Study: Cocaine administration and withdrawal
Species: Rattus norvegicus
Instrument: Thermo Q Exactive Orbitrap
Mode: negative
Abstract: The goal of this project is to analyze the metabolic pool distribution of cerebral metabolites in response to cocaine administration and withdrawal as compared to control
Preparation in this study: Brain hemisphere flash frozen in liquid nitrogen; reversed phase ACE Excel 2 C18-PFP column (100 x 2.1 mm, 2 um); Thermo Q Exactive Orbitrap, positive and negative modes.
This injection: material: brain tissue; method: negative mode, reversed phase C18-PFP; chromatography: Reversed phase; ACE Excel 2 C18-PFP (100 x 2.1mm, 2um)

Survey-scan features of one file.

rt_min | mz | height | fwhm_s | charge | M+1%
2.00 | 194.1 | 2.6e4 | 2 | 1 | 11
2.00 | 477.3 | 1.5e4 | 2 | - | -
2.00 | 775.6 | 1.2e4 | 2 | 1 | 41
2.00 | 251.1 | 8.7e3 | 2 | - | -
2.00 | 702.3 | 7.7e3 | 3 | - | -
2.00 | 874.7 | 7.1e3 | 2 | 1 | 71
2.00 | 592.2 | 3.2e4 | 3 | 1 | 29
2.00 | 716.6 | 9.8e3 | 4 | - | -
2.00 | 705.5 | 7.7e3 | 3 | - | -
2.00 | 402.2 | 7.7e3 | 2 | - | -
2.00 | 614.2 | 7.0e3 | 2 | 1 | 37
2.00 | 319.0 | 6.3e3 | 4 | - | -
2.01 | 590.3 | 1.9e4 | 3 | - | -
2.01 | 728.5 | 1.1e4 | 2 | - | -
2.01 | 725.3 | 5.6e3 | 2 | - | -
2.01 | 690.0 | 5.4e3 | 4 | 1 | 47
2.01 | 664.2 | 5.3e3 | 4 | - | -
2.02 | 215.1 | 1.7e4 | 2 | 1 | 20
2.02 | 178.1 | 8.1e3 | 2 | - | -
2.02 | 706.4 | 7.1e3 | 3 | - | -
2.02 | 496.2 | 5.8e3 | 2 | - | -
2.03 | 416.2 | 2.1e4 | 2 | 1 | 26
2.03 | 916.1 | 5.6e3 | 2 | - | -
2.04 | 311.1 | 9.5e3 | 3 | 1 | 27
2.04 | 692.0 | 1.9e4 | 2 | 1 | 33
2.04 | 331.1 | 1.8e4 | 2 | 1 | 31
2.04 | 179.1 | 1.1e4 | 2 | - | -
2.04 | 406.2 | 1.1e4 | 2 | - | -
2.04 | 471.1 | 1.0e4 | 2 | - | -
2.04 | 430.2 | 1.0e4 | 3 | - | -
2.04 | 776.3 | 9.4e3 | 3 | - | -
2.04 | 257.4 | 8.7e3 | 3 | - | -
2.04 | 493.3 | 7.1e3 | 3 | - | -
2.04 | 622.3 | 6.2e3 | 2 | - | -
2.05 | 411.1 | 1.8e4 | 2 | 1 | 17
2.05 | 930.1 | 1.3e4 | 2 | 1 | 40
2.05 | 616.2 | 9.8e3 | 4 | - | -
2.06 | 182.1 | 2.2e4 | 2 | - | -
2.06 | 540.2 | 2.1e4 | 2 | 1 | 26
2.06 | 337.1 | 1.3e4 | 2 | 1 | 26
2.06 | 563.9 | 6.2e3 | 2 | 1 | 42
2.07 | 502.0 | 3.4e4 | 2 | 1 | 36
2.07 | 315.2 | 1.6e4 | 2 | - | -
2.07 | 545.3 | 1.1e4 | 2 | - | -
2.07 | 729.0 | 8.9e3 | 5 | - | -
2.07 | 485.5 | 8.2e3 | 3 | 1 | 49
2.07 | 138.1 | 6.0e3 | 3 | - | -
2.07 | 129.1 | 5.6e3 | 3 | - | -
2.07 | 760.9 | 5.3e3 | 5 | - | -
2.07 | 549.1 | 1.4e4 | 2 | 1 | 37
2.07 | 455.3 | 1.3e4 | 2 | - | -
2.07 | 914.1 | 5.7e3 | 3 | 1 | 45
2.08 | 395.1 | 2.7e4 | 2 | - | -
2.08 | 766.0 | 2.3e4 | 3 | 1 | 32
2.08 | 584.0 | 9.4e3 | 3 | - | -
2.08 | 221.1 | 9.2e3 | 2 | - | -
2.08 | 434.2 | 7.4e3 | 3 | - | -
2.08 | 484.3 | 6.7e3 | 3 | - | -
2.08 | 267.2 | 6.2e3 | 4 | - | -
2.08 | 488.2 | 5.6e3 | 3 | - | -
2.08 | 220.2 | 5.5e3 | 2 | - | -
2.10 | 399.1 | 2.2e4 | 2 | 1 | 23
2.10 | 653.0 | 1.5e4 | 3 | - | -
2.10 | 537.2 | 1.3e4 | 2 | 1 | 48
2.10 | 864.1 | 1.1e4 | 2 | 1 | 86
2.10 | 236.1 | 8.3e3 | 2 | - | -
2.10 | 677.2 | 7.8e3 | 2 | 1 | 44
2.10 | 726.0 | 7.7e3 | 1 | - | -
2.10 | 886.0 | 5.9e3 | 3 | - | -
2.10 | 212.0 | 3.4e4 | 2 | 1 | 18
2.10 | 363.1 | 3.4e4 | 2 | 1 | 20
2.10 | 260.2 | 2.2e4 | 2 | 1 | 20
2.10 | 514.3 | 1.3e4 | 4 | - | -
2.10 | 477.1 | 5.5e3 | 2 | 1 | 38
2.11 | 545.1 | 2.4e4 | 3 | 1 | 56
2.11 | 576.3 | 2.1e4 | 2 | 1 | 32
2.11 | 288.2 | 1.7e4 | 2 | 1 | 26
2.11 | 707.1 | 1.5e4 | 2 | - | -
2.12 | 845.1 | 1.4e4 | 2 | - | -
2.12 | 682.4 | 8.7e3 | 6 | - | -
2.12 | 616.2 | 7.9e3 | 2 | - | -
2.12 | 897.2 | 7.8e3 | 4 | - | -
2.12 | 637.0 | 6.1e3 | 3 | - | -
2.13 | 874.2 | 1.7e4 | 3 | - | -
2.13 | 598.1 | 1.4e4 | 2 | 1 | 57
2.13 | 736.0 | 1.0e4 | 3 | - | -
2.13 | 978.0 | 6.0e3 | 3 | - | -
2.13 | 615.4 | 5.9e3 | 8 | - | -
2.13 | 743.8 | 5.7e3 | 4 | - | -
2.13 | 730.7 | 5.3e3 | 5 | - | -
2.13 | 749.2 | 5.3e3 | 2 | - | -
2.13 | 943.8 | 3.7e4 | 2 | 1 | 57
2.13 | 392.1 | 1.9e4 | 2 | - | -
2.13 | 737.4 | 1.4e4 | 2 | - | -
2.13 | 735.2 | 1.2e4 | 3 | - | -
2.13 | 587.2 | 1.2e4 | 2 | 1 | 50
2.13 | 772.4 | 1.0e4 | 3 | - | -
2.13 | 898.3 | 8.1e3 | 3 | 1 | 82
2.13 | 654.1 | 7.9e3 | 4 | - | -
2.13 | 759.0 | 7.8e3 | 2 | - | -
2.13 | 394.2 | 7.2e3 | 3 | - | -
2.13 | 153.1 | 6.5e3 | 2 | - | -
2.13 | 913.7 | 5.5e3 | 3 | - | -
2.13 | 372.1 | 5.4e3 | 2 | - | -
2.14 | 796.0 | 3.5e4 | 3 | 1 | 52
2.14 | 726.9 | 3.2e4 | 2 | 1 | 41
2.14 | 454.2 | 1.7e4 | 3 | - | -
2.14 | 651.5 | 1.3e4 | 3 | - | -
2.14 | 121.1 | 1.2e4 | 12 | - | -
2.14 | 795.1 | 1.2e4 | 2 | - | -
2.14 | 773.8 | 1.0e4 | 2 | 1 | 52
2.14 | 811.8 | 9.2e3 | 3 | 1 | 43
2.14 | 524.0 | 7.5e3 | 4 | - | -
2.14 | 920.4 | 6.5e3 | 3 | - | -
2.14 | 688.2 | 6.3e3 | 4 | - | -
2.14 | 746.1 | 6.0e3 | 5 | - | -
2.14 | 830.3 | 5.8e3 | 3 | - | -
2.15 | 439.3 | 2.8e4 | 2 | 1 | 30
2.15 | 648.1 | 2.5e4 | 3 | - | -
2.15 | 727.1 | 2.5e4 | 3 | 1 | 54
2.15 | 206.2 | 1.7e4 | 2 | - | -
2.15 | 254.0 | 1.5e4 | 2 | - | -
2.15 | 761.0 | 1.2e4 | 2 | - | -
2.15 | 604.9 | 1.1e4 | 2 | - | -
2.15 | 572.8 | 9.3e3 | 4 | - | -
2.15 | 297.2 | 8.6e3 | 2 | - | -
2.15 | 393.2 | 8.4e3 | 2 | - | -
2.15 | 315.3 | 8.3e3 | 4 | - | -
2.15 | 672.2 | 7.4e3 | 5 | - | -
2.15 | 794.4 | 6.4e3 | 3 | - | -
2.15 | 791.0 | 6.0e3 | 2 | - | -
2.15 | 952.1 | 5.5e3 | 3 | - | -
2.15 | 725.7 | 5.4e3 | 4 | - | -
2.15 | 643.3 | 2.7e4 | 1 | 1 | 52
2.15 | 649.3 | 1.8e4 | 4 | 1 | 62
2.15 | 603.9 | 1.6e4 | 3 | - | -
2.15 | 563.1 | 1.6e4 | 2 | - | -
2.15 | 608.3 | 1.4e4 | 2 | - | -
2.15 | 687.4 | 1.3e4 | 3 | 1 | 35
2.15 | 854.3 | 1.3e4 | 2 | - | -
2.15 | 658.0 | 1.2e4 | 2 | - | -
2.15 | 455.2 | 1.2e4 | 2 | - | -
2.15 | 647.2 | 1.0e4 | 4 | - | -
2.15 | 275.2 | 1.0e4 | 2 | - | -
2.15 | 283.2 | 9.7e3 | 3 | 1 | 26
2.15 | 681.2 | 9.1e3 | 4 | - | -
2.15 | 231.2 | 9.0e3 | 3 | - | -
2.15 | 314.2 | 8.6e3 | 4 | - | -
2.15 | 680.2 | 8.5e3 | 4 | - | -
2.15 | 773.2 | 8.4e3 | 4 | - | -
2.15 | 596.3 | 8.0e3 | 2 | - | -
2.15 | 725.0 | 8.0e3 | 4 | - | -
2.15 | 306.1 | 7.9e3 | 4 | - | -
2.15 | 629.5 | 7.6e3 | 3 | - | -
2.15 | 861.9 | 7.1e3 | 4 | - | -
2.15 | 676.1 | 7.1e3 | 5 | - | -
2.15 | 438.2 | 7.0e3 | 3 | - | -
2.15 | 882.2 | 6.9e3 | 3 | - | -
2.15 | 670.9 | 6.9e3 | 3 | - | -
2.15 | 368.4 | 5.7e3 | 3 | - | -
2.16 | 638.4 | 2.9e4 | 2 | 1 | 52
2.16 | 434.2 | 2.7e4 | 2 | 1 | 24
2.16 | 473.1 | 2.0e4 | 3 | 1 | 48
2.16 | 696.5 | 1.9e4 | 2 | 1 | 37
2.16 | 253.2 | 1.7e4 | 3 | - | -
2.16 | 548.3 | 1.6e4 | 2 | - | -
2.16 | 844.2 | 1.6e4 | 2 | 1 | 52
2.16 | 731.4 | 1.4e4 | 2 | - | -
2.16 | 410.3 | 1.3e4 | 3 | - | -
2.16 | 384.2 | 1.1e4 | 3 | - | -
2.16 | 642.4 | 1.0e4 | 2 | - | -
2.16 | 197.1 | 9.3e3 | 2 | - | -
2.16 | 856.2 | 8.6e3 | 3 | - | -
2.16 | 591.1 | 8.0e3 | 2 | 1 | 45
2.16 | 335.2 | 7.8e3 | 2 | - | -
2.16 | 583.0 | 7.8e3 | 3 | - | -
2.16 | 890.1 | 7.6e3 | 4 | - | -
2.16 | 843.2 | 7.2e3 | 3 | - | -
2.16 | 592.4 | 6.9e3 | 4 | - | -
2.16 | 476.3 | 6.1e3 | 3 | - | -
2.16 | 852.1 | 6.0e3 | 3 | - | -
2.16 | 522.2 | 5.9e3 | 2 | - | -
2.16 | 586.2 | 5.8e3 | 4 | - | -
2.16 | 699.1 | 5.6e3 | 3 | - | -
2.16 | 495.1 | 5.4e3 | 3 | - | -
2.16 | 460.1 | 5.3e3 | 4 | - | -
2.17 | 178.1 | 3.2e4 | 2 | 1 | 22
2.17 | 706.0 | 3.1e4 | 3 | 1 | 60
2.17 | 839.2 | 2.5e4 | 3 | 1 | 70
2.17 | 863.8 | 1.7e4 | 2 | - | -
2.17 | 885.1 | 1.6e4 | 3 | 1 | 27
2.17 | 349.2 | 1.6e4 | 3 | - | -
2.17 | 637.2 | 1.2e4 | 2 | - | -
2.17 | 316.2 | 1.1e4 | 2 | - | -
2.17 | 884.4 | 1.0e4 | 3 | - | -
2.17 | 302.3 | 9.9e3 | 4 | - | -
2.17 | 865.3 | 9.6e3 | 3 | 1 | 40
2.17 | 376.2 | 9.5e3 | 3 | - | -
2.17 | 219.3 | 8.6e3 | 3 | - | -
2.17 | 641.2 | 8.6e3 | 3 | - | -
